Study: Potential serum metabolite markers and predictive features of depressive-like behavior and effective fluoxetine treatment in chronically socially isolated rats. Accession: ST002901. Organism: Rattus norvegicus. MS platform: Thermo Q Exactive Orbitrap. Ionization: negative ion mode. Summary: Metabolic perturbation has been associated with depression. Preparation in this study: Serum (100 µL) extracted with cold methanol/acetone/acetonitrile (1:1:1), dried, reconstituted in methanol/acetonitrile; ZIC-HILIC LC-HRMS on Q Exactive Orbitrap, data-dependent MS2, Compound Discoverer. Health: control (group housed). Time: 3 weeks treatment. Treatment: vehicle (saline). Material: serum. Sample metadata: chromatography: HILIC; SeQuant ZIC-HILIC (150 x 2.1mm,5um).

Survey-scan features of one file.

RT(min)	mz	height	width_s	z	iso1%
25.73	86.0001	1.9e5	20	-	-
25.73	140.9873	3.5e4	155	-	-
25.73	89.0137	1.9e4	30	-	-
25.73	129.0206	1.9e4	34	-	-
25.78	86.0002	2.1e5	37	-	-
25.78	118.9054	2.1e5	121	-	-
25.78	116.9085	1.9e5	114	-	-
25.78	83.0255	7.9e4	313	-	-
25.78	89.0342	2.8e4	51	-	-
25.78	210.8679	2.0e4	40	-	-
25.78	162.8464	9.0e3	81	-	-
25.84	352.8533	1.1e4	27	-	-
25.84	102.0289	8.4e3	77	-	-
26.06	66.0097	6.8e4	47	-	-
26.06	208.9351	1.4e4	67	-	-
26.06	269.0253	1.2e4	261	-	-
26.06	126.9389	9.0e3	27	-	-
26.12	86.0002	2.1e5	17	-	-
26.12	187.0427	2.7e4	124	-	-
26.12	172.9586	1.3e4	128	-	-
26.29	128.9342	2.2e5	20	-	-
26.29	89.0020	3.6e4	34	-	-
26.29	77.0156	1.0e4	17	-	-
26.35	89.0472	4.5e4	20	-	-
26.35	235.9538	1.3e4	61	-	-
26.35	90.0269	1.3e4	54	-	-
26.40	162.8328	9.9e3	30	-	-
26.57	89.0155	2.8e4	44	-	-
26.63	132.8690	3.0e5	23	-	-
26.63	89.0335	2.6e4	33	-	-
26.63	162.8470	1.2e4	101	-	-
26.63	160.8371	1.1e4	43	-	-
26.68	61.9882	5.4e5	17	-	-
26.68	128.9344	2.3e5	23	-	-
26.68	120.9025	5.3e4	200	-	-
26.68	89.0480	2.7e4	23	-	-
26.68	77.0157	1.1e4	27	-	-
26.74	103.0411	2.9e5	50	-	-
26.74	83.0255	9.4e4	60	-	-
26.74	66.0097	7.1e4	40	-	-
26.79	75.0089	2.6e5	44	-	-
26.85	129.0570	2.0e5	50	-	-
26.85	89.0036	2.5e4	17	-	-
26.85	238.8585	8.6e3	111	-	-
26.90	158.8477	1.2e5	158	-	-
26.90	89.0472	4.2e4	37	-	-
26.90	165.8375	1.6e4	148	-	-
26.96	73.9708	6.2e4	179	-	-
26.96	162.8331	1.3e4	128	-	-
26.96	162.8346	9.5e3	30	-	-
27.01	116.9085	1.5e5	13	-	-
27.01	117.0571	6.1e4	125	-	-
27.07	89.0160	3.2e4	37	-	-
27.07	77.0156	1.0e4	44	-	-
27.18	116.9084	1.4e5	20	-	-
27.18	83.0255	8.7e4	20	1	5
27.18	89.0160	3.2e4	34	-	-
27.18	89.0344	2.5e4	54	-	-
27.18	171.9479	1.4e4	254	-	-
27.24	131.0725	6.6e4	20	-	-
27.24	160.8361	1.3e4	87	-	-
27.24	160.8516	1.0e4	44	-	-
27.30	141.8691	3.5e5	57	-	-
27.30	132.8691	2.9e5	40	-	-
27.30	159.8797	2.4e5	131	-	-
27.30	89.0022	4.2e4	30	-	-
27.41	148.9811	1.8e4	360	-	-
27.46	146.9842	5.5e4	354	-	-
27.52	186.8649	1.1e4	132	-	-
27.58	86.0002	2.9e5	94	-	-
27.58	129.0571	1.9e5	58	-	-
27.58	118.9054	1.5e5	61	-	-
27.58	161.8767	1.5e5	128	-	-
27.58	116.9085	1.5e5	30	-	-
27.58	185.8664	8.2e4	118	-	-
27.58	166.8340	6.4e4	141	-	-
27.58	71.0139	5.8e4	244	-	-
27.58	137.0256	3.9e4	112	-	-
27.58	163.8739	2.4e4	118	-	-
27.58	157.8843	1.6e4	121	-	-
27.58	149.9983	1.1e4	17	-	-
27.58	142.8696	9.4e3	104	-	-
27.58	288.7665	8.3e3	108	-	-
27.63	75.0090	2.5e5	27	-	-
27.63	191.8559	1.3e5	121	-	-
27.63	66.0097	9.8e4	61	-	-
27.63	145.0518	4.4e4	155	-	-
27.63	89.0345	3.8e4	24	-	-
27.63	315.8332	1.4e4	68	-	-
27.69	83.0255	1.0e5	37	-	-
27.69	131.0726	6.5e4	101	-	-
27.69	140.9873	2.6e4	71	-	-
27.69	212.8852	1.9e4	94	-	-
27.69	317.8301	1.0e4	91	-	-
27.69	187.8712	8.5e3	84	-	-
27.75	89.0034	2.7e4	34	-	-
27.80	163.9093	3.8e4	169	-	-
27.80	89.0479	3.5e4	34	-	-
27.80	139.8740	2.9e4	118	-	-
27.80	89.0163	2.6e4	24	-	-
